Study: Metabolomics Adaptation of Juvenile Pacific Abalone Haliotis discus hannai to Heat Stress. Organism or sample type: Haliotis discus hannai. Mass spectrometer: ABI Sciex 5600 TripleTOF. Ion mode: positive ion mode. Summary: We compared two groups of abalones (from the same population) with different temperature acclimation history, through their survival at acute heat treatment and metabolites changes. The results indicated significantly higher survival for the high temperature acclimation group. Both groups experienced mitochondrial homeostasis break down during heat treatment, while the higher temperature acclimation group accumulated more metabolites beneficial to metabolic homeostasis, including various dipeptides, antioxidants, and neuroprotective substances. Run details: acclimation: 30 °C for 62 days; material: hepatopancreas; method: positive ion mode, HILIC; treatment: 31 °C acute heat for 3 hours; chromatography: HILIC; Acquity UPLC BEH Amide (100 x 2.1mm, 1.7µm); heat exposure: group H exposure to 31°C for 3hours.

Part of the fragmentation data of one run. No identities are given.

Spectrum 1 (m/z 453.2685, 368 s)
tall [> 20 %]: 435.3253, 209.1623. medium [5–20 %]: 336.2242, 439.2541, 210.1511, 226.1910, 326.2755. short [≤ 5 %]: 100.1143, 409.2778.

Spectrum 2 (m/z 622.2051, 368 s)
tall [> 20 %]: 280.0909, 453.3311. medium [5–20 %]: 435.3223, 221.0176. short [≤ 5 %]: 104.1086.

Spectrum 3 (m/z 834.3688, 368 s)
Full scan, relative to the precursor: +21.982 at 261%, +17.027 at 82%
tall [> 20 %]: 834.3563, 591.2443, 280.0932, 817.3350, 455.2210, 816.3268, 534.2292. medium [5–20 %]: 512.2376, 666.3261, 221.0239, 244.1275, 258.1062, 355.0748, 438.2004, 470.2044, 563.2373, 573.2161, 622.2562, 799.3007. short [≤ 5 %]: 211.1076, 281.0442, 286.1414, 342.1559, 357.0795, 380.1497, 431.0814, 492.0850, 495.2072.

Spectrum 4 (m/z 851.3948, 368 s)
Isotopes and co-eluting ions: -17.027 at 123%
tall [> 20 %]: 834.3563. medium [5–20 %]: 817.3389, 591.2408, 455.2270, 534.2325, 851.4012, 438.2004, 512.2249, 666.3152, 816.3469.

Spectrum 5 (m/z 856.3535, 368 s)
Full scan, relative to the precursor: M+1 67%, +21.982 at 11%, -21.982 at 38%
tall [> 20 %]: 856.3452. short [≤ 5 %]: 834.3481, 280.0838, 851.4750.

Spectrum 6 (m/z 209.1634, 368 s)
tall [> 20 %]: 55.0574, 43.0233, 83.0704, 148.0781, 163.0936, 64.0215, 73.0548, 78.0387, 83.9372, 84.0853, 86.0984, 87.0463, 93.0475, 94.0451, 100.0525, 101.0741, 103.0574, 104.9735, 108.0451, 109.0773, 111.0469, 114.1319, 117.0599, 121.0061, 132.0621, 134.0592, 135.0127, 149.0235.

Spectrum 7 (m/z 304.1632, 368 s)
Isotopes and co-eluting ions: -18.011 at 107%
tall [> 20 %]: 114.0944. medium [5–20 %]: 128.0733, 214.1443, 111.0469.

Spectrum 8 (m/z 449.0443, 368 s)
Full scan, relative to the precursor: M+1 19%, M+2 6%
tall [> 20 %]: 449.0388, 293.0331. medium [5–20 %]: 351.0718. short [≤ 5 %]: 311.0424, 251.0237, 221.0176, 267.0457, 70.0677, 72.0828, 127.0337, 133.0004, 175.1140, 179.0164, 266.0569, 269.0289, 275.0223, 292.1294, 413.0104, 431.1689, 444.1744.

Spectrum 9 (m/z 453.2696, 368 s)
tall [> 20 %]: 435.3282, 209.1643. medium [5–20 %]: 449.0417, 210.1470, 336.2293, 326.2831, 100.1143, 226.1867. short [≤ 5 %]: 409.2806, 411.2502.

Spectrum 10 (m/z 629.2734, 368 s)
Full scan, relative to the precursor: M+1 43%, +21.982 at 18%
tall [> 20 %]: 262.1268, 408.1811, 629.2797, 453.3340, 435.3282. medium [5–20 %]: 172.0979, 204.0862, 210.1491, 226.1952, 336.2371. short [≤ 5 %]: 209.1643, 352.1680, 367.2575, 584.4064, 611.4126.

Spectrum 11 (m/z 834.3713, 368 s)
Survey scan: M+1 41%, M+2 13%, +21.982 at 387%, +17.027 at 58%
tall [> 20 %]: 591.2477, 817.3309, 455.2090, 816.3509, 365.1036, 534.2390. medium [5–20 %]: 666.3297, 280.0909, 357.0635, 380.1634, 438.1797, 470.1892, 512.2503, 563.2573, 649.3004, 707.2171, 707.3329, 832.3116, 104.1086, 204.0842, 205.0892, 244.1187, 258.1085, 301.1593, 366.1300, 431.0463, 469.1963, 477.2144.

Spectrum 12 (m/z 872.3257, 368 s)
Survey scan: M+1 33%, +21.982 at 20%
tall [> 20 %]: 872.3250. medium [5–20 %]: 591.2374, 455.2119, 817.3309, 834.3562. short [≤ 5 %]: 534.2130, 563.2539, 834.5145, 191.0905, 221.0907, 485.1395, 516.2208, 530.1349, 666.3007, 678.1234, 799.3245, 816.3469, 825.8539, 834.2141, 854.2122, 855.4324, 668.3118, 673.1193, 685.1786, 691.2982, 699.3539, 706.1338, 706.3578.

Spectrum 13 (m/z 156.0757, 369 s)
tall [> 20 %]: 110.0747, 83.0628, 93.0488, 82.0566, 81.0477. medium [5–20 %]: 56.0556, 95.0672, 68.0533.

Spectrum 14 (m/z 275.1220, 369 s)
tall [> 20 %]: 70.0677, 114.0913, 112.0770, 100.0778, 110.0747. medium [5–20 %]: 95.0508, 111.0440, 46.0682, 71.0545, 83.0602, 113.0610, 115.0917, 128.0765, 130.0897, 230.1412, 69.0737, 84.0853, 85.0688, 93.0502, 96.0632, 129.0548, 140.0786, 148.0815, 176.1122, 184.1384, 204.1083, 212.1625, 222.1158.

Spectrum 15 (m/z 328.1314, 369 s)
tall [> 20 %]: 202.0656, 114.0898, 127.0337, 156.0609, 198.1536, 141.0533, 166.1279, 170.1567, 254.1100, 310.1310. medium [5–20 %]: 96.0811, 98.9871, 100.0806, 128.0447, 158.0685, 184.1365, 185.0377, 221.0907, 227.1748, 286.1462, 293.1847, 139.0278, 140.0703, 142.1284, 147.0845, 154.0591, 157.0437, 160.0713.

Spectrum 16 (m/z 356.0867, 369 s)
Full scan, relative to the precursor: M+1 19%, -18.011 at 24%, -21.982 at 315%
tall [> 20 %]: 224.0488, 356.0897, 202.0676, 190.0565, 149.0167. medium [5–20 %]: 130.1009, 282.0675, 150.0184, 158.0862, 173.0412, 207.0277, 70.0700, 104.1100, 112.0889, 114.0958, 127.0401, 128.0462, 141.0549, 166.1008, 180.0615, 185.0415, 194.0898, 212.1318, 311.0697, 334.1968. short [≤ 5 %]: 142.0564, 146.0519, 155.0286.

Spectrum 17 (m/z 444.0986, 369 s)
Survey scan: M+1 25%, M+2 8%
tall [> 20 %]: 444.0974, 127.0353, 266.0638, 155.0286, 142.0313, 369.0667, 139.0361, 153.0369, 170.0339, 222.0739, 227.0477, 245.0659. medium [5–20 %]: 70.0653, 141.0533, 154.0468, 156.0556, 171.0083, 172.0573, 173.0948, 199.0606, 210.1572, 309.1765, 338.2163, 341.0728, 426.1327, 426.2487, 441.1941, 197.1243.

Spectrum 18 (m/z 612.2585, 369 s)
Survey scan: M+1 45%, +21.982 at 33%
tall [> 20 %]: 188.0914, 407.1597, 425.1731, 275.1226, 293.1318, 257.1161, 355.0748, 357.0556, 389.1480. medium [5–20 %]: 128.0733, 417.1962, 104.0756, 111.0454, 129.0628, 170.0815, 222.0864, 281.0512, 356.0711, 371.1430, 435.2109, 594.2070, 264.1327, 280.0932, 323.1836, 327.1594, 373.0784, 374.1622, 379.1941.

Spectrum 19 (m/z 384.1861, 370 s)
tall [> 20 %]: 190.1068, 184.0697. medium [5–20 %]: 100.0791, 104.1114, 172.0978, 88.0798, 324.9972. short [≤ 5 %]: 46.0672, 70.0665, 86.0970, 87.0450, 112.0784, 116.0691, 134.0265, 138.0551, 141.0498, 175.0098, 178.0231, 204.0860, 213.1316, 235.0315, 258.1083, 283.0996, 366.1324, 381.1830.

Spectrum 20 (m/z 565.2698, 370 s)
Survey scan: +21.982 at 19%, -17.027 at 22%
tall [> 20 %]: 343.1494, 361.1509. medium [5–20 %]: 325.1314, 190.1087, 529.2581, 284.1172, 319.1464, 547.2669. short [≤ 5 %]: 104.0698, 135.0518, 172.0978, 181.0451, 184.0773, 205.1212, 240.1280, 257.1136, 275.1317, 384.0885, 384.2207.

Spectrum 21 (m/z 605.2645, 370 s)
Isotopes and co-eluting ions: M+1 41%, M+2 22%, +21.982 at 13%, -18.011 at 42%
tall [> 20 %]: 361.1642, 343.1571, 529.2419, 561.2243, 565.2530, 221.1010, 222.0947, 236.0689, 280.0836, 298.1136, 325.1492, 365.1087, 419.2046, 433.1901, 486.9887, 489.1929, 509.1346, 525.2021, 560.2393, 561.3275, 565.0893, 587.1302, 588.2203, 603.3774, 436.1404, 437.6824, 439.2567, 444.2570.

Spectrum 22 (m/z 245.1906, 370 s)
tall [> 20 %]: 100.0791, 84.0814. medium [5–20 %]: 200.1305, 114.0943, 164.1072, 111.0483, 101.0599, 82.0680, 128.0716. short [≤ 5 %]: 70.0676, 129.1042.

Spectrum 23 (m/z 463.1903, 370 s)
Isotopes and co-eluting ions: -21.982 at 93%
tall [> 20 %]: 463.1884, 237.1540. medium [5–20 %]: 342.0153, 341.0155, 406.1732, 428.1479, 85.0325, 196.1429, 210.1530, 217.0866, 249.1612, 340.1338, 430.0867, 445.2409. short [≤ 5 %]: 188.9866, 190.0235, 200.0470, 213.1582, 214.1462, 216.1043, 223.0695, 226.0450, 227.1767, 229.0636, 230.0088, 239.1078, 244.0834, 252.1000.

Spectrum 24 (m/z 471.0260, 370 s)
tall [> 20 %]: 454.3426, 471.0302, 436.3253. medium [5–20 %]: 463.1703, 337.2141, 210.1571, 354.2409, 431.2181, 453.3457, 70.0676, 100.0777, 130.0960, 147.0708, 161.0006, 168.0806, 227.1725, 228.1351, 244.2107, 282.9648, 293.0353, 327.2303, 344.2670, 355.2228, 435.3132, 453.1871.

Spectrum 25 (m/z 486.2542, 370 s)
tall [> 20 %]: 210.1530, 227.1026, 337.2064, 454.3515, 114.0958, 260.1555, 468.3015, 469.1838, 70.0688, 199.1100, 228.1648, 338.2161, 340.1934, 341.2439, 355.2334, 356.2326, 394.1535, 451.3014, 102.0583, 147.0793, 229.1593, 243.1402, 244.2041, 245.1823, 285.1058, 286.1816, 342.2310, 354.1193.

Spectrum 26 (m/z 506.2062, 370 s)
tall [> 20 %]: 163.0612, 145.0532, 147.0691, 486.2168, 87.0450. medium [5–20 %]: 97.0296, 115.0404, 227.1068, 241.0696, 355.2228, 381.1474, 447.1020, 468.2893, 81.0350, 85.0312, 86.0996, 199.1080, 206.9972, 210.1449, 211.0993, 217.0576, 226.1189, 228.0693, 242.1465, 243.0964, 245.0811, 249.0703, 258.1105.

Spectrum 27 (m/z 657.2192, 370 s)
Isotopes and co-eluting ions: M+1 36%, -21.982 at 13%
tall [> 20 %]: 657.2123. short [≤ 5 %]: 377.1634, 506.2311, 136.0612, 188.0913, 202.1454, 204.0880, 232.1107, 241.0631, 293.1340, 301.1078, 350.1138, 373.1922, 381.1474, 413.2786, 421.1403, 422.1184, 425.1757, 506.3545, 536.1924, 537.1593, 542.3306, 597.0463, 613.2099, 625.1405, 639.1918, 648.2620, 655.2540.

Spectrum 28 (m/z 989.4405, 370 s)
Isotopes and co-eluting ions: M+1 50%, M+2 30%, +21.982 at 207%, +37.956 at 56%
tall [> 20 %]: 486.2044, 657.2087, 211.1095, 504.2349. medium [5–20 %]: 276.1162, 657.3456, 229.1231, 732.3433, 971.4111. short [≤ 5 %]: 152.0718, 169.0932, 204.0840, 258.0947, 280.0906, 365.1087, 484.6873, 491.1156, 714.3235, 971.2140.

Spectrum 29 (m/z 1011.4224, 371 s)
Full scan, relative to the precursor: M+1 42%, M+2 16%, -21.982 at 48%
tall [> 20 %]: 486.2168, 989.4202, 365.0926, 669.1689, 732.3281, 211.0993, 443.1233, 504.2160, 675.2642, 971.3760, 989.9507, 994.1909, 994.3372, 1008.3041, 849.6260, 853.0292, 866.0024, 876.1636, 880.4323, 884.3268, 894.2585, 894.9310, 896.4660, 899.6454, 909.4802, 914.3136, 919.0149, 921.7348.

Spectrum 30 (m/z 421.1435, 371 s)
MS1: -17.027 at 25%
tall [> 20 %]: 123.0597, 138.0535, 184.0754, 202.9754, 304.1636, 362.1022, 70.0712, 73.0896, 84.0479, 86.0983, 111.0646, 126.0630, 127.0305, 129.1074, 133.0538, 136.0383, 140.0186, 144.1036, 145.0515, 147.0776, 156.0660, 169.0969, 171.0670, 175.1102, 186.0731, 187.0597, 195.0933, 200.0530.
